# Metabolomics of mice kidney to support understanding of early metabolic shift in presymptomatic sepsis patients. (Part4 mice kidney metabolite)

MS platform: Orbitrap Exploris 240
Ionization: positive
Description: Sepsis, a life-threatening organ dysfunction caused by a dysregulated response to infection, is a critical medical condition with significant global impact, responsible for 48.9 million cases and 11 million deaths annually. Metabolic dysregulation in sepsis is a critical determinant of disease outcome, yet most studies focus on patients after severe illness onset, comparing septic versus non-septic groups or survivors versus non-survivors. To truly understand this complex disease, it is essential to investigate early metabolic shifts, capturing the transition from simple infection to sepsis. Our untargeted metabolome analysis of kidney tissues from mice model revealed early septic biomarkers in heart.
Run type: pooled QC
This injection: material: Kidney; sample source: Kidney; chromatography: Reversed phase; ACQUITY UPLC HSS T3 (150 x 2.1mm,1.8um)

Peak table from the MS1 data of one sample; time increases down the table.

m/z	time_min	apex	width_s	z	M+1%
756.830	7.21	1.5e6	3	-	-
857.986	7.21	1.3e6	3	2	58
686.591	7.21	1.2e6	3	-	-
630.694	7.21	1.1e6	3	-	-
757.030	7.21	1.1e6	3	-	-
726.945	7.21	9.6e5	3	-	-
630.525	7.21	9.3e5	3	-	-
686.792	7.21	9.3e5	3	-	-
619.343	7.21	6.4e5	3	-	-
857.735	7.21	6.2e5	4	2	159
686.993	7.21	5.9e5	3	-	-
686.391	7.21	5.6e5	3	-	-
273.167	7.21	3.7e5	5	-	-
848.270	7.21	3.6e5	3	-	-
767.406	7.21	3.5e5	5	-	-
946.037	7.21	3.5e5	3	-	-
117.091	7.21	3.2e5	5	-	-
805.432	7.21	3.2e5	4	-	-
756.429	7.22	1.8e6	3	1	23
598.998	7.22	1.3e6	3	3	91
547.312	7.22	1.2e6	3	-	-
756.229	7.22	9.5e5	3	-	-
945.284	7.22	9.4e5	3	2	65
562.571	7.22	9.0e5	3	-	-
759.702	7.22	8.1e5	3	2	60
945.537	7.22	8.0e5	3	-	-
562.321	7.22	7.4e5	3	2	70
782.419	7.22	4.8e5	3	-	-
756.759	7.22	3.1e5	3	3	101
776.438	7.22	2.9e5	3	-	-
103.039	7.23	1.1e6	3	-	-
199.094	7.23	1.0e6	3	-	-
177.112	7.23	9.7e5	3	-	-
813.445	7.23	8.4e5	3	3	112
782.614	7.23	5.8e5	2	-	-
649.111	7.23	3.7e5	3	-	-
825.463	7.23	3.6e5	3	-	-
330.239	7.23	3.5e5	4	-	-
101.060	7.23	3.0e5	7	-	-
327.170	7.24	1.3e6	3	-	-
155.047	7.24	1.1e6	3	-	-
354.179	7.24	8.4e5	3	-	-
741.697	7.24	6.2e5	3	-	-
649.236	7.24	4.9e5	3	-	-
741.840	7.24	4.5e5	3	-	-
121.049	7.24	4.4e5	3	-	-
127.015	7.24	4.4e5	3	-	-
741.982	7.24	4.1e5	3	-	-
648.986	7.24	3.8e5	3	-	-
741.555	7.24	3.0e5	3	-	-
621.846	7.26	9.2e5	3	2	63
392.255	7.26	5.9e5	4	-	-
861.491	7.26	5.7e5	3	2	65
689.393	7.26	5.2e5	5	-	-
689.595	7.26	4.5e5	3	-	-
356.254	7.26	4.2e5	3	-	-
366.181	7.26	3.7e5	3	-	-
861.239	7.26	3.6e5	3	2	131
689.795	7.26	3.5e5	3	-	-
863.470	7.26	3.1e5	3	-	-
791.419	7.26	2.5e5	3	-	-
181.071	7.27	1.6e6	4	-	-
163.060	7.27	1.6e6	3	-	-
603.670	7.27	1.1e6	3	3	102
843.731	7.27	9.7e5	3	2	76
189.037	7.27	8.2e5	3	-	-
669.112	7.27	8.2e5	3	-	-
88.021	7.27	7.8e5	3	-	-
179.107	7.27	7.6e5	5	-	-
732.423	7.27	6.5e5	3	3	116
905.003	7.27	6.4e5	3	2	106
669.363	7.27	6.2e5	3	-	-
167.055	7.27	4.5e5	3	-	-
149.045	7.27	4.1e5	3	-	-
876.255	7.27	3.8e5	3	-	-
844.482	7.27	3.8e5	3	-	-
863.215	7.27	2.9e5	4	-	-
211.094	7.28	2.0e6	3	-	-
740.676	7.28	9.9e5	2	-	-
843.981	7.28	8.7e5	3	-	-
151.112	7.28	8.1e5	4	-	-
189.112	7.28	7.1e5	3	-	-
171.102	7.28	7.0e5	3	-	-
740.425	7.28	6.8e5	3	-	-
203.128	7.28	6.8e5	3	-	-
740.175	7.28	6.6e5	2	-	-
675.186	7.28	6.3e5	3	-	-
133.101	7.28	5.9e5	3	-	-
675.587	7.28	5.0e5	3	-	-
223.130	7.28	4.7e5	4	-	-
179.961	7.28	4.5e5	3	-	-
202.144	7.28	4.2e5	3	-	-
819.212	7.28	4.1e5	7	-	-
93.070	7.28	4.0e5	3	-	-
876.460	7.28	3.4e5	3	-	-
805.931	7.28	3.4e5	7	2	99
183.102	7.28	3.2e5	25	-	-
770.270	7.28	3.0e5	3	-	-
231.207	7.29	1.9e6	3	-	-
265.035	7.29	1.4e6	3	-	-
658.880	7.29	1.3e6	3	2	90
842.053	7.29	1.3e6	3	-	-
842.252	7.29	1.3e6	3	-	-
842.452	7.29	9.1e5	3	-	-
227.022	7.29	7.9e5	3	-	-
684.800	7.29	6.6e5	3	-	-
798.932	7.29	6.5e5	3	-	-
776.306	7.29	6.5e5	4	-	-
685.088	7.29	6.2e5	3	-	-
123.117	7.29	6.0e5	6	-	-
684.943	7.29	5.9e5	3	-	-
675.388	7.29	5.9e5	4	-	-
685.229	7.29	5.2e5	3	-	-
690.870	7.29	5.2e5	3	-	-
715.416	7.29	4.7e5	3	-	-
226.042	7.29	4.6e5	3	-	-
687.372	7.29	4.5e5	4	-	-
819.156	7.29	2.9e5	5	-	-
367.238	7.30	2.1e6	3	-	-
841.852	7.30	1.1e6	3	-	-
776.198	7.30	6.0e5	7	-	-
756.746	7.30	3.6e5	4	-	-
798.764	7.30	3.5e5	5	3	148
195.138	7.30	3.0e5	6	-	-
776.096	7.30	3.0e5	4	-	-
819.266	7.30	2.9e5	6	-	-
776.253	7.31	4.7e5	5	-	-
776.148	7.31	3.4e5	5	-	-
867.518	7.31	3.3e5	3	-	-
870.472	7.31	3.0e5	4	-	-
819.429	7.31	2.8e5	9	-	-
227.125	7.32	1.8e6	3	-	-
172.133	7.32	1.7e6	3	-	-
101.096	7.32	1.5e6	3	-	-
443.323	7.32	1.1e6	3	-	-
155.107	7.32	8.1e5	7	-	-
195.099	7.32	5.3e5	4	-	-
185.116	7.32	5.3e5	5	-	-
173.117	7.32	4.6e5	5	-	-
83.085	7.32	3.6e5	3	-	-
819.434	7.32	3.2e5	5	-	-
380.252	7.33	1.6e6	3	-	-
213.160	7.33	4.2e5	3	-	-
763.778	7.34	2.8e5	4	-	-
213.149	7.34	2.5e5	13	-	-
198.149	7.36	1.2e6	3	-	-
129.091	7.36	7.2e5	3	-	-
703.256	7.36	3.5e5	4	3	168
772.907	7.36	3.3e5	6	-	-
544.317	7.37	9.8e5	3	-	-
200.074	7.37	9.2e5	3	-	-
651.368	7.37	8.8e5	3	3	151
791.416	7.37	7.7e5	3	-	-
776.082	7.37	4.9e5	3	-	-
791.291	7.37	4.9e5	3	-	-
703.706	7.37	4.4e5	4	-	-
838.567	7.37	3.6e5	3	-	-
89.071	7.38	1.1e6	3	-	-
792.418	7.38	9.2e5	3	-	-
703.367	7.38	6.9e5	4	-	-
854.150	7.38	6.6e5	3	-	-
792.193	7.38	6.5e5	3	-	-
177.127	7.38	6.1e5	5	-	-
713.377	7.38	5.6e5	3	-	-
768.071	7.38	4.4e5	5	-	-
891.217	7.38	4.1e5	3	-	-
186.149	7.38	3.7e5	5	-	-
841.435	7.38	3.0e5	4	-	-
183.138	7.39	1.4e6	3	-	-
222.146	7.39	1.1e6	3	-	-
207.159	7.39	7.4e5	3	-	-
165.127	7.39	7.0e5	3	-	-
758.404	7.39	6.7e5	3	-	-
201.148	7.39	6.6e5	3	-	-
792.305	7.39	5.8e5	3	-	-
842.337	7.39	4.5e5	4	-	-
745.389	7.39	3.9e5	3	-	-
85.065	7.39	3.9e5	3	-	-
777.410	7.39	3.6e5	9	-	-
842.554	7.39	3.5e5	3	-	-
265.070	7.40	2.1e6	3	-	-
265.035	7.40	1.2e6	3	-	-
95.085	7.40	9.3e5	4	-	-
856.948	7.40	7.1e5	4	-	-
227.022	7.40	7.0e5	4	-	-
758.303	7.40	6.7e5	3	-	-
761.623	7.40	6.6e5	3	3	122
334.178	7.40	5.4e5	3	-	-
113.096	7.40	4.5e5	3	-	-
856.568	7.40	4.5e5	5	-	-
762.178	7.40	4.3e5	3	-	-
289.212	7.41	1.2e6	3	-	-
903.510	7.41	5.5e5	3	-	-
685.659	7.41	4.7e5	3	-	-
151.096	7.41	3.8e5	34	-	-
857.322	7.41	3.4e5	3	-	-
556.407	7.42	2.1e6	3	-	-
663.760	7.42	1.3e6	3	-	-
187.133	7.42	3.0e5	3	-	-
350.181	7.43	2.1e6	3	-	-
663.359	7.43	1.9e6	3	-	-
663.560	7.43	1.7e6	3	-	-
761.734	7.43	1.5e6	5	3	88
829.447	7.43	1.2e6	3	-	-
355.137	7.43	1.2e6	3	-	-
856.821	7.43	8.8e5	5	-	-
761.843	7.43	8.2e5	5	-	-
856.698	7.43	8.0e5	5	2	78
754.060	7.43	6.2e5	3	-	-
812.457	7.43	6.1e5	4	2	107
753.950	7.43	4.7e5	4	-	-
727.207	7.43	3.6e5	3	-	-
778.074	7.44	1.9e6	3	3	73
875.332	7.44	1.6e6	3	-	-
875.207	7.44	1.5e6	3	-	-
777.962	7.44	1.3e6	3	3	96
700.366	7.44	1.3e6	3	-	-
875.082	7.44	1.1e6	3	2	81
543.797	7.44	1.0e6	3	-	-
875.456	7.44	9.8e5	3	-	-
700.567	7.44	9.0e5	3	-	-
700.467	7.44	8.8e5	3	-	-
777.850	7.44	7.7e5	3	3	219
700.267	7.44	6.6e5	3	-	-
700.668	7.44	6.2e5	3	-	-
625.339	7.44	3.6e5	4	-	-
728.205	7.45	1.8e6	3	-	-
729.008	7.45	1.7e6	3	-	-
543.630	7.45	1.5e6	3	-	-
910.255	7.45	1.2e6	3	-	-
607.340	7.45	1.2e6	3	-	-
910.505	7.45	1.1e6	3	-	-
543.295	7.45	9.2e5	3	-	-
372.286	7.45	7.6e5	3	-	-
341.034	7.45	7.3e5	3	-	-
914.486	7.45	5.8e5	3	-	-
81.070	7.45	3.5e5	5	-	-
807.781	7.46	1.2e6	3	-	-
875.711	7.46	4.6e5	6	-	-
748.220	7.48	2.0e6	3	-	-
309.227	7.48	1.5e6	5	-	-
457.339	7.48	1.2e6	2	-	-
748.620	7.48	1.0e6	3	-	-
651.685	7.49	2.2e6	2	3	70
551.315	7.49	1.3e6	3	-	-
782.222	7.49	1.3e6	4	-	-
646.697	7.49	1.3e6	3	-	-
550.742	7.49	1.1e6	3	-	-
782.423	7.49	1.0e6	3	-	-
167.107	7.49	4.2e5	18	-	-
71.393	7.50	2.1e6	3	-	-
202.078	7.50	2.0e6	30	-	-
775.031	7.50	1.9e6	3	-	-
782.021	7.50	1.9e6	3	-	-
71.430	7.50	1.8e6	3	-	-
775.835	7.50	1.7e6	3	-	-
563.711	7.50	5.9e5	3	-	-
779.832	7.51	7.0e5	3	-	-
203.086	7.51	6.5e5	7	-	-
212.165	7.55	1.2e6	3	-	-
783.840	7.55	6.0e5	4	-	-
158.027	7.56	1.5e6	3	-	-
236.072	7.56	1.2e6	2	-	-
197.152	7.57	4.8e5	6	-	-
151.112	7.57	3.7e5	9	-	-
83.085	7.57	3.5e5	5	-	-
239.059	7.57	3.4e5	6	-	-
347.170	7.59	1.1e6	3	-	-
159.065	7.59	1.0e6	5	-	-
268.188	7.59	9.0e5	3	-	-
236.162	7.59	5.2e5	3	-	-
743.224	7.59	3.5e5	3	-	-
798.775	7.60	1.6e6	3	-	-
878.654	7.60	1.6e6	3	-	-
878.853	7.60	1.4e6	3	-	-
878.952	7.60	8.7e5	3	-	-
743.625	7.60	6.7e5	3	-	-
807.332	7.60	2.4e5	7	-	-
798.958	7.61	2.0e6	3	-	-
878.752	7.61	2.0e6	3	-	-
799.048	7.61	1.8e6	3	-	-
799.141	7.61	1.3e6	3	-	-
878.552	7.61	1.1e6	4	-	-
703.749	7.61	1.0e6	3	-	-
799.228	7.61	9.7e5	3	-	-
207.138	7.61	8.4e5	3	-	-
732.380	7.61	6.8e5	4	-	-
799.325	7.61	6.3e5	3	-	-
732.213	7.61	5.3e5	4	3	114
879.153	7.61	4.0e5	3	-	-
170.118	7.61	2.6e5	12	-	-
164.984	7.61	2.5e5	9	-	-
203.128	7.62	1.2e6	3	-	-
216.196	7.62	1.0e6	3	-	-
225.110	7.62	5.6e5	3	-	-
669.620	7.62	3.8e5	3	-	-
185.117	7.62	3.8e5	9	-	-
217.143	7.62	3.4e5	5	-	-
505.317	7.63	9.2e5	3	-	-
483.304	7.63	8.7e5	3	-	-
181.122	7.63	7.8e5	3	-	-
213.149	7.63	2.5e5	7	-	-
527.331	7.64	7.3e5	3	-	-
804.464	7.64	4.0e5	3	-	-
687.209	7.65	1.4e6	3	-	-
205.143	7.65	1.4e6	3	-	-
381.254	7.65	1.0e6	3	-	-
687.042	7.65	9.4e5	2	3	81
824.247	7.65	7.2e5	5	-	-
824.449	7.66	8.4e5	3	-	-
586.183	7.66	8.1e5	3	-	-
824.652	7.66	8.0e5	4	-	-
186.149	7.66	5.3e5	3	-	-
241.141	7.66	5.0e5	3	-	-
223.133	7.66	4.9e5	3	-	-
257.222	7.67	1.2e6	3	-	-
384.296	7.67	8.6e5	5	-	-
337.116	7.67	7.0e5	3	-	-
367.269	7.67	7.0e5	5	-	-
144.138	7.67	6.3e5	3	-	-
315.134	7.67	6.2e5	3	-	-
163.075	7.69	1.0e6	3	-	-
821.974	7.69	5.9e5	5	-	-
708.757	7.69	4.7e5	4	-	-
201.148	7.69	2.7e5	6	-	-
245.175	7.70	2.5e5	5	-	-
259.238	7.71	1.5e6	3	-	-
381.298	7.71	2.7e5	3	-	-
217.122	7.72	1.1e6	3	-	-
267.195	7.72	4.6e5	3	-	-
200.164	7.72	4.5e5	3	-	-
104.963	7.72	2.8e5	11	-	-
183.138	7.72	2.5e5	3	-	-
339.054	7.73	1.2e6	3	-	-
297.046	7.73	6.3e5	3	-	-
300.061	7.73	6.2e5	3	-	-
495.224	7.74	1.1e6	3	-	-
378.212	7.74	1.1e6	3	-	-
113.060	7.74	6.7e5	5	-	-
163.977	7.74	6.4e5	5	-	-
199.180	7.74	3.8e5	7	-	-
266.152	7.75	2.1e6	4	-	-
891.357	7.75	1.6e6	3	-	-
810.417	7.75	1.6e6	4	-	-
243.196	7.75	1.4e6	3	-	-
242.212	7.75	9.0e5	4	-	-
227.212	7.75	7.7e5	3	-	-
812.687	7.75	3.6e5	3	-	-
169.122	7.75	2.5e5	11	-	-
107.049	7.76	2.1e6	3	-	-
891.758	7.76	2.1e6	3	-	-
810.783	7.76	1.8e6	3	-	-
891.556	7.76	1.8e6	3	-	-
810.508	7.76	1.7e6	3	-	-
891.658	7.76	1.5e6	4	-	-
891.458	7.76	1.5e6	3	-	-
298.178	7.76	1.4e6	3	-	-
810.326	7.76	1.4e6	3	-	-
810.873	7.76	1.4e6	3	-	-
891.256	7.76	1.1e6	3	-	-
177.055	7.76	9.5e5	3	-	-
891.854	7.76	6.9e5	4	-	-
891.958	7.76	6.9e5	4	-	-
95.085	7.76	6.4e5	5	-	-
249.148	7.76	6.1e5	6	-	-
743.050	7.76	4.8e5	3	-	-
235.133	7.76	4.8e5	7	-	-
97.101	7.76	4.2e5	3	-	-
83.085	7.76	4.0e5	6	-	-
246.222	7.76	3.5e5	4	-	-
151.148	7.76	3.4e5	3	-	-
109.101	7.77	1.8e6	4	-	-
617.357	7.77	5.1e5	3	-	-
241.177	7.78	6.4e5	3	-	-
255.158	7.78	4.0e5	9	-	-
195.138	7.80	3.5e5	5	-	-
346.223	7.81	7.5e5	3	-	-
191.164	7.81	4.6e5	3	-	-
219.138	7.81	3.2e5	4	-	-
279.030	7.82	9.3e5	3	-	-
226.043	7.82	4.4e5	3	-	-
264.055	7.83	2.2e6	3	-	-
448.218	7.83	2.1e6	3	-	-
265.053	7.83	1.6e6	3	-	-
207.032	7.83	1.6e6	3	-	-
239.059	7.83	9.5e5	3	-	-
241.038	7.83	7.3e5	3	-	-
307.063	7.83	4.3e5	3	-	-
215.164	7.83	4.0e5	5	-	-
183.138	7.83	3.3e5	5	-	-
267.070	7.83	3.0e5	3	-	-
890.150	7.83	2.8e5	5	-	-
265.104	7.84	1.1e6	3	-	-
237.157	7.84	8.2e5	3	-	-
170.154	7.84	6.6e5	3	-	-
100.076	7.84	2.9e5	9	-	-
308.171	7.85	4.9e5	3	-	-
237.147	7.85	4.3e5	7	-	-
81.070	7.85	4.3e5	5	-	-
317.243	7.86	6.6e5	3	-	-
